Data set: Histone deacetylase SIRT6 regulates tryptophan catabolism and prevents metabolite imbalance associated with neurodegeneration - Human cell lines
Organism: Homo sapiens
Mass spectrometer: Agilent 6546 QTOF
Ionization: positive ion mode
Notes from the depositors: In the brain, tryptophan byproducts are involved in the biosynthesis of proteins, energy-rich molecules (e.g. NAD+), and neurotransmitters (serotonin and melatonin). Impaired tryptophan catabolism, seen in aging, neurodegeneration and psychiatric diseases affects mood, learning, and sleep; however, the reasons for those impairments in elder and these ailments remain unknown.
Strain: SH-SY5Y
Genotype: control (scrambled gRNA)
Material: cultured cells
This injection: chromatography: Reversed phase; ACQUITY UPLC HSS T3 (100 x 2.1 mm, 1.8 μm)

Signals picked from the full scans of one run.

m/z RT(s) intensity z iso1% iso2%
217.154 446 2.1e4 - - -
281.095 446 2.1e4 - - -
292.102 446 1.8e4 - - -
115.075 446 1.4e4 - - -
937.360 446 1.3e4 2 96 -
457.263 446 1.2e4 - - -
365.015 446 1.2e4 - - -
244.657 447 1.1e5 2 36 -
267.112 447 7.7e4 1 18 -
488.307 447 1.7e4 - - -
193.143 447 1.6e4 - - -
432.279 448 1.1e5 1 21 -
399.126 448 7.4e4 - - -
257.114 448 6.6e4 - - -
415.253 448 4.3e4 1 24 -
278.114 448 3.0e4 - - -
143.070 448 1.7e4 - - -
453.209 448 1.4e4 - - -
240.122 448 1.3e4 - - -
562.170 449 3.3e4 - - -
378.164 449 3.0e4 - - -
289.161 449 1.7e4 - - -
572.327 449 1.5e4 - - -
319.172 449 1.3e4 - - -
527.143 449 1.3e4 - - -
265.115 451 8.7e4 - - -
178.086 451 3.0e4 - - -
236.163 451 2.1e4 - - -
158.117 451 2.1e4 - - -
691.325 451 2.0e4 2 65 -
211.144 452 1.0e5 - - -
253.115 452 1.9e4 - - -
231.132 452 1.9e4 - - -
88.509 452 1.5e4 - - -
334.139 453 8.1e4 - - -
203.138 453 2.4e4 - - -
514.228 453 2.2e4 - - -
263.052 453 2.0e4 - - -
130.008 453 1.8e4 - - -
223.060 453 1.5e4 - - -
149.023 454 1.1e5 - - -
329.149 454 5.5e4 - - -
451.214 454 5.3e4 1 25 -
287.146 454 4.0e4 - - -
282.191 454 3.7e4 - - -
210.997 454 3.4e4 - - -
521.255 454 3.1e4 1 33 -
444.124 454 2.7e4 - - -
502.322 454 2.6e4 - - -
172.956 454 2.5e4 - - -
189.015 454 2.5e4 - - -
82.026 454 1.8e4 - - -
444.736 454 1.7e4 - - -
443.249 454 1.6e4 1 31 -
218.078 454 1.3e4 - - -
150.156 456 2.1e4 - - -
558.275 456 2.1e4 - - -
281.095 456 2.0e4 - - -
307.082 456 1.9e4 - - -
332.094 456 1.3e4 - - -
476.305 457 7.6e4 1 21 -
105.033 457 7.4e4 - - -
224.029 457 4.7e4 - - -
459.279 457 3.0e4 1 26 -
601.332 457 1.8e4 1 32 -
303.141 457 1.8e4 - - -
279.170 458 1.1e5 1 19 -
403.187 458 4.3e4 - - -
690.976 458 2.8e4 1 25 -
267.042 458 2.3e4 - - -
153.052 458 2.2e4 - - -
232.992 458 1.7e4 - - -
805.370 458 1.4e4 - - -
251.125 458 1.3e4 - - -
442.265 458 1.2e4 - - -
367.669 459 9.6e4 2 44 -
336.151 459 8.7e4 - - -
284.110 459 7.2e4 - - -
262.128 459 3.2e4 - - -
297.087 459 2.9e4 - - -
327.078 459 2.5e4 - - -
370.486 459 2.1e4 3 50 -
275.106 459 1.8e4 - - -
212.106 459 1.7e4 - - -
191.008 459 1.7e4 - - -
187.059 459 1.6e4 - - -
242.060 459 1.5e4 - - -
304.165 459 1.3e4 - - -
379.069 461 8.9e4 1 18 -
446.260 461 4.3e4 - - -
255.156 461 2.3e4 - - -
373.061 461 2.2e4 - - -
258.169 461 2.0e4 - - -
202.180 461 1.3e4 - - -
199.144 461 1.3e4 - - -
111.116 462 5.9e4 - - -
565.282 462 3.5e4 1 22 -
385.243 462 2.9e4 1 26 -
297.127 462 2.8e4 - - -
129.127 462 2.4e4 - - -
465.193 462 1.8e4 - - -
234.101 462 1.6e4 - - -
180.101 463 4.6e4 - - -
302.149 463 4.2e4 1 26 -
202.083 463 4.1e4 1 15 -
495.240 463 3.2e4 - - -
320.217 463 2.3e4 - - -
160.097 463 1.5e4 - - -
425.275 463 1.4e4 - - -
520.331 464 4.9e4 - - -
267.131 464 1.9e4 - - -
503.305 464 1.7e4 - - -
245.149 464 1.5e4 - - -
193.083 466 1.9e4 - - -
90.008 466 1.6e4 - - -
287.000 466 1.5e4 - - -
189.081 466 1.3e4 - - -
279.170 467 9.9e4 - - -
481.210 467 9.7e4 1 30 -
274.108 467 8.4e4 1 17 -
229.104 467 6.1e4 - - -
334.222 467 5.4e4 - - -
322.175 467 2.1e4 - - -
503.192 467 1.4e4 - - -
549.269 468 3.7e4 - - -
609.307 468 3.4e4 - - -
245.591 468 3.3e4 2 29 -
160.042 468 2.6e4 - - -
421.150 468 1.4e4 - - -
490.174 468 1.4e4 - - -
458.168 468 1.3e4 - - -
295.128 469 1.7e4 - - -
304.211 469 1.5e4 - - -
276.084 471 1.1e5 1 15 -
569.313 471 9.6e4 1 26 -
73.532 471 6.9e4 - - -
564.357 471 3.4e4 - - -
374.227 471 2.9e4 1 29 -
296.151 471 2.4e4 - - -
539.265 471 2.3e4 1 29 -
74.032 471 1.5e4 - - -
358.196 471 1.3e4 - - -
509.219 471 1.3e4 - - -
475.324 472 9.2e4 1 30 -
173.165 472 3.8e4 - - -
191.154 472 3.6e4 - - -
167.012 472 3.4e4 - - -
453.342 472 2.8e4 - - -
260.185 473 5.9e4 - - -
518.280 473 3.7e4 - - -
423.498 473 2.1e4 3 56 -
322.995 473 1.8e4 - - -
201.138 473 1.6e4 - - -
463.254 473 1.3e4 - - -
279.031 473 1.3e4 - - -
323.123 474 2.5e4 - - -
101.059 474 2.5e4 - - -
253.140 474 2.5e4 - - -
338.162 474 2.1e4 - - -
653.334 474 2.1e4 - - -
259.151 474 1.8e4 - - -
130.065 474 1.3e4 - - -
197.078 476 5.4e4 - - -
174.112 476 5.2e4 - - -
409.611 476 3.4e4 - - -
160.096 476 2.6e4 - - -
196.094 476 2.5e4 - - -
177.112 476 1.2e4 - - -
879.357 477 8.8e4 2 80 -
318.164 477 4.9e4 - - -
613.339 477 4.8e4 - - -
909.937 477 2.4e4 - - -
909.827 477 2.3e4 - - -
819.146 477 2.3e4 - - -
890.348 477 2.0e4 2 99 -
818.845 477 1.9e4 2 74 -
744.679 477 1.7e4 - - -
608.383 477 1.7e4 - - -
744.863 477 1.5e4 - - -
857.871 477 1.3e4 - - -
583.293 477 1.3e4 - - -
910.273 477 1.3e4 - - -
188.128 478 6.8e4 - - -
281.095 478 3.8e4 - - -
289.067 478 3.6e4 - - -
170.117 478 3.2e4 - - -
952.630 478 3.1e4 - - -
714.726 478 2.5e4 - - -
272.129 478 2.5e4 - - -
714.642 478 2.3e4 - - -
819.045 478 2.3e4 - - -
744.770 478 2.2e4 - - -
818.946 478 2.1e4 2 52 -
714.559 478 1.8e4 3 96 -
819.246 478 1.8e4 - - -
857.168 478 1.6e4 2 134 -
128.107 478 1.6e4 - - -
744.588 478 1.5e4 - - -
82.022 478 1.4e4 - - -
744.952 478 1.3e4 - - -
575.128 479 5.3e4 - - -
360.212 479 4.3e4 - - -
779.518 479 3.6e4 - - -
779.609 479 3.3e4 - - -
857.469 479 3.2e4 - - -
830.590 479 3.0e4 - - -
779.700 479 2.8e4 - - -
952.519 479 2.7e4 - - -
779.426 479 2.6e4 - - -
857.569 479 2.5e4 - - -
857.268 479 2.4e4 2 76 -
779.791 479 2.4e4 - - -
779.882 479 2.0e4 - - -
779.335 479 2.0e4 - - -
952.854 479 1.9e4 - - -
712.079 479 1.9e4 - - -
996.505 479 1.8e4 - - -
766.622 479 1.8e4 - - -
830.341 479 1.8e4 3 130 -
906.006 479 1.8e4 - - -
905.823 479 1.7e4 - - -
712.008 479 1.6e4 - - -
714.475 479 1.6e4 3 133 -
766.545 479 1.6e4 - - -
996.607 479 1.4e4 - - -
767.007 479 1.4e4 - - -
225.109 479 1.4e4 - - -
952.964 479 1.3e4 - - -
805.156 481 9.4e4 1 39 23
145.133 481 6.3e4 - - -
827.137 481 4.1e4 - - -
224.073 481 4.1e4 - - -
857.368 481 3.8e4 - - -
766.777 481 2.7e4 - - -
830.507 481 2.5e4 - - -
849.119 481 2.4e4 - - -
766.853 481 2.3e4 - - -
245.185 481 2.2e4 - - -
906.096 481 2.0e4 - - -
905.734 481 1.4e4 - - -
255.112 481 1.4e4 - - -
260.185 482 1.1e5 - - -
241.109 482 8.9e4 - - -
237.157 482 5.2e4 - - -
340.177 482 4.5e4 - - -
429.269 482 4.1e4 - - -
830.423 482 2.6e4 3 84 -
766.699 482 2.5e4 - - -
910.164 482 2.3e4 - - -
952.407 482 2.3e4 3 113 -
905.915 482 2.0e4 - - -
789.146 482 1.6e4 - - -
267.119 482 1.3e4 - - -
906.188 482 1.2e4 - - -
845.297 483 2.9e4 - - -
789.011 483 2.4e4 - - -
788.878 483 2.3e4 - - -
766.930 483 1.9e4 - - -
996.406 483 1.7e4 - - -
712.150 483 1.5e4 - - -
910.393 483 1.5e4 - - -
830.841 483 1.4e4 - - -
739.636 483 1.2e4 - - -
76.039 484 1.1e5 - - -
238.044 484 9.5e4 - - -
409.136 484 8.6e4 - - -
382.188 484 2.9e4 - - -
239.138 484 2.8e4 - - -
845.225 484 2.8e4 - - -
845.368 484 2.7e4 - - -
845.083 484 2.5e4 - - -
881.001 484 2.2e4 3 227 -
992.999 484 2.1e4 1 68 -
910.011 484 2.0e4 - - -
788.744 484 2.0e4 3 96 -
845.011 484 2.0e4 2 62 -
195.098 484 1.8e4 - - -
881.612 484 1.6e4 - - -
471.280 484 1.5e4 - - -
251.136 484 1.5e4 - - -
739.697 484 1.5e4 - - -
996.304 484 1.5e4 2 84 -
985.845 484 1.3e4 - - -
996.204 484 1.3e4 2 91 -
844.938 484 1.2e4 2 130 -
932.823 486 1.1e5 - - -
933.236 486 9.1e4 1 24 -
991.626 486 9.0e4 1 55 -
932.764 486 7.8e4 - - -
990.936 486 6.9e4 - - -
933.295 486 6.3e4 1 52 -
881.279 486 5.9e4 - - -
881.167 486 5.9e4 - - -
881.223 486 5.9e4 - - -
992.561 486 5.0e4 - - -
881.112 486 4.9e4 3 81 -
932.706 486 4.2e4 - - -
992.811 486 3.7e4 1 31 -
881.056 486 3.7e4 3 116 -
932.645 486 3.0e4 - - -
845.153 486 2.9e4 - - -
660.130 486 2.8e4 - - -
881.501 486 2.5e4 - - -
933.472 486 2.3e4 1 88 -
910.088 486 2.1e4 - - -
910.240 486 2.1e4 - - -
788.811 486 1.9e4 - - -
910.319 486 1.9e4 - - -
845.438 486 1.8e4 - - -
990.809 486 1.6e4 - - -
881.556 486 1.6e4 - - -
934.586 486 1.6e4 - - -
239.088 486 1.5e4 - - -
910.472 486 1.5e4 - - -
834.897 486 1.4e4 - - -
739.574 486 1.4e4 - - -
985.928 486 1.3e4 - - -
994.122 486 1.2e4 - - -
174.112 487 1.1e5 1 11 -
196.094 487 7.6e4 - - -
299.099 487 7.1e4 - - -
991.688 487 5.2e4 1 96 -
933.354 487 4.6e4 1 48 -
992.498 487 4.4e4 - - -
933.413 487 3.9e4 1 54 -
991.751 487 3.9e4 - - -
990.874 487 3.7e4 1 48 80
362.190 487 3.1e4 - - -
991.812 487 3.0e4 - - -
318.180 487 2.3e4 - - -
788.944 487 2.2e4 - - -
910.560 487 1.6e4 - - -
834.844 487 1.6e4 - - -
834.949 487 1.5e4 - - -
934.529 487 1.5e4 - - -
993.060 487 1.5e4 1 86 -
992.748 488 3.9e4 1 31 -
992.936 488 2.8e4 1 57 -
933.529 488 1.4e4 - - -
722.479 488 1.4e4 - - -
739.761 488 1.2e4 - - -
313.154 490 6.8e4 - - -
183.099 490 3.5e4 - - -
209.078 490 2.9e4 - - -
805.649 490 2.2e4 1 79 -
910.554 490 1.7e4 - - -
834.737 490 1.3e4 - - -
838.951 490 1.3e4 - - -
775.810 490 1.3e4 - - -
186.112 491 5.6e4 - - -
776.070 491 3.4e4 - - -
952.083 491 2.9e4 - - -
910.950 491 2.7e4 - - -
910.993 491 2.0e4 - - -
911.818 491 1.7e4 1 41 -
997.466 491 1.6e4 - - -
158.117 491 1.6e4 - - -
806.569 491 1.3e4 - - -
429.233 492 5.1e4 - - -
805.687 492 3.7e4 - - -
451.216 492 3.1e4 - - -
838.115 492 3.0e4 1 25 -
952.037 492 3.0e4 1 34 -
910.688 492 2.9e4 - - -
748.424 492 2.5e4 - - -
952.308 492 2.2e4 - - -
775.847 492 1.9e4 3 113 -
838.832 492 1.7e4 1 52 -
997.275 492 1.6e4 - - -
873.784 492 1.6e4 1 44 -
911.036 492 1.5e4 - - -
997.318 492 1.5e4 - - -
859.863 492 1.4e4 - - -
294.113 493 7.5e4 1 18 -
775.959 493 3.9e4 - - -
872.953 493 3.6e4 1 38 -
910.862 493 3.2e4 - - -
748.317 493 2.9e4 - - -
837.874 493 2.9e4 1 57 -
748.389 493 2.4e4 - - -
776.143 493 2.4e4 - - -
838.194 493 2.3e4 - - -
748.246 493 2.3e4 - - -
835.740 493 1.9e4 - - -
872.701 493 1.9e4 3 141 -
263.084 493 1.7e4 - - -
722.583 493 1.6e4 - - -
748.496 493 1.6e4 - - -
873.744 493 1.5e4 - - -
872.659 493 1.4e4 3 217 -
776.253 493 1.4e4 - - -
722.445 493 1.4e4 - - -
872.910 495 4.4e4 1 30 -
805.764 495 4.3e4 1 29 -
837.954 495 4.1e4 1 33 -
805.880 495 3.7e4 - - -
805.918 495 3.6e4 - - -
805.726 495 3.5e4 1 61 -
910.775 495 3.5e4 1 38 22
910.732 495 3.4e4 1 31 22
